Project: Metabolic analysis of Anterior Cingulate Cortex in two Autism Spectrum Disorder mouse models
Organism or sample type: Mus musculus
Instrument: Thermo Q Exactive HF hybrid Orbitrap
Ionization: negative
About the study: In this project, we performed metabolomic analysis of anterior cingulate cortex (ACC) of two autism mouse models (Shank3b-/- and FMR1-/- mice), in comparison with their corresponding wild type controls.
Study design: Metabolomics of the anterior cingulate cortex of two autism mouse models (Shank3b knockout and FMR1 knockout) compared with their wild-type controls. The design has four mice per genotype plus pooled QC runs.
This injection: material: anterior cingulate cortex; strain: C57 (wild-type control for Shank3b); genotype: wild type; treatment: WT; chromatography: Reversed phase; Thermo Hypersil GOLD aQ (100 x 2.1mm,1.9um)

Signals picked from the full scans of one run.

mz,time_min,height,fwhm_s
884.6831,16.22,1.3e5,11
115.9259,16.22,1.1e5,11
838.5358,16.24,4.3e5,5
561.4208,16.24,4.1e5,41
911.5622,16.24,3.0e5,32
824.6631,16.24,2.8e5,11
796.5490,16.24,1.7e5,16
832.3253,16.24,1.2e5,5
995.5549,16.24,9.8e4,11
379.2154,16.25,2.7e5,45
701.4198,16.25,1.3e5,75
606.4305,16.27,2.9e5,45
983.5481,16.27,2.6e5,45
479.3574,16.27,2.2e5,14
701.3658,16.27,2.1e5,51
896.5674,16.27,2.0e5,10
806.5461,16.27,1.8e5,24
771.3509,16.27,1.6e5,32
351.3275,16.29,4.3e5,9
854.5963,16.29,1.9e5,22
746.5149,16.29,1.5e5,6
489.1661,16.29,1.3e5,48
865.6138,16.29,1.3e5,17
1296.7652,16.29,1.0e5,28
1061.5252,16.29,9.7e4,29
649.4361,16.29,9.7e4,49
862.6199,16.30,5.8e5,18
872.5690,16.30,3.2e5,8
856.5709,16.30,2.5e5,12
901.6004,16.30,1.5e5,16
832.6101,16.30,1.0e5,13
888.4513,16.30,9.9e4,5
700.4214,16.32,3.0e5,50
838.5637,16.32,1.7e5,17
798.5318,16.33,3.1e5,10
984.5497,16.33,2.1e5,34
814.5635,16.33,1.7e5,9
838.4353,16.33,1.6e5,5
782.5365,16.33,1.1e5,13
833.6406,16.33,9.9e4,65
884.6044,16.35,5.5e5,11
901.5465,16.35,1.9e5,11
991.5412,16.35,1.4e5,59
587.5220,16.35,1.1e5,6
1279.0473,16.35,1.1e5,17
918.5489,16.35,1.0e5,15
662.4480,16.37,2.2e5,7
1237.0376,16.37,1.7e5,22
165.0414,16.37,1.7e5,27
602.5346,16.37,1.1e5,6
822.5763,16.37,9.4e4,17
720.4711,16.37,9.4e4,4
694.4738,16.38,9.8e5,8
728.5623,16.38,8.9e5,10
598.4987,16.38,4.8e5,7
850.5256,16.38,4.2e5,12
588.5185,16.38,4.1e5,8
625.5178,16.38,2.8e5,7
608.5261,16.38,2.5e5,7
1258.5432,16.38,2.1e5,24
721.5051,16.38,1.8e5,12
239.0602,16.38,1.8e5,38
854.5566,16.40,1.6e5,8
115.9447,16.40,1.4e5,29
899.5308,16.40,1.3e5,14
149.0094,16.40,1.3e5,51
313.0793,16.40,1.0e5,24
841.5045,16.41,5.6e5,9
208.9220,16.41,1.0e5,25
898.5817,16.41,1.0e5,9
714.5099,16.43,2.1e5,10
115.8994,16.43,1.8e5,7
788.5469,16.44,3.0e5,13
649.5543,16.44,2.9e5,7
742.5856,16.44,1.9e5,7
761.5835,16.46,3.7e5,9
903.4660,16.46,3.7e5,17
181.0350,16.46,2.4e5,91
115.9235,16.46,2.0e5,28
1064.5330,16.46,2.0e5,19
909.5520,16.46,1.7e5,12
115.9259,16.46,1.0e5,16
701.5100,16.46,1.0e5,13
183.0303,16.48,1.5e5,80
765.5519,16.48,1.3e5,5
1113.9970,16.48,1.3e5,20
648.3324,16.48,1.3e5,25
435.1339,16.48,1.3e5,25
776.5622,16.49,7.2e5,10
1092.9917,16.49,5.5e5,22
709.0193,16.49,3.0e5,21
848.5099,16.49,2.2e5,13
1258.0431,16.49,2.2e5,16
817.5050,16.49,2.0e5,10
768.5577,16.49,1.9e5,8
585.3302,16.49,1.4e5,5
1018.5152,16.49,1.2e5,11
985.5484,16.49,1.2e5,48
936.5098,16.49,1.2e5,8
1259.5445,16.49,9.3e4,16
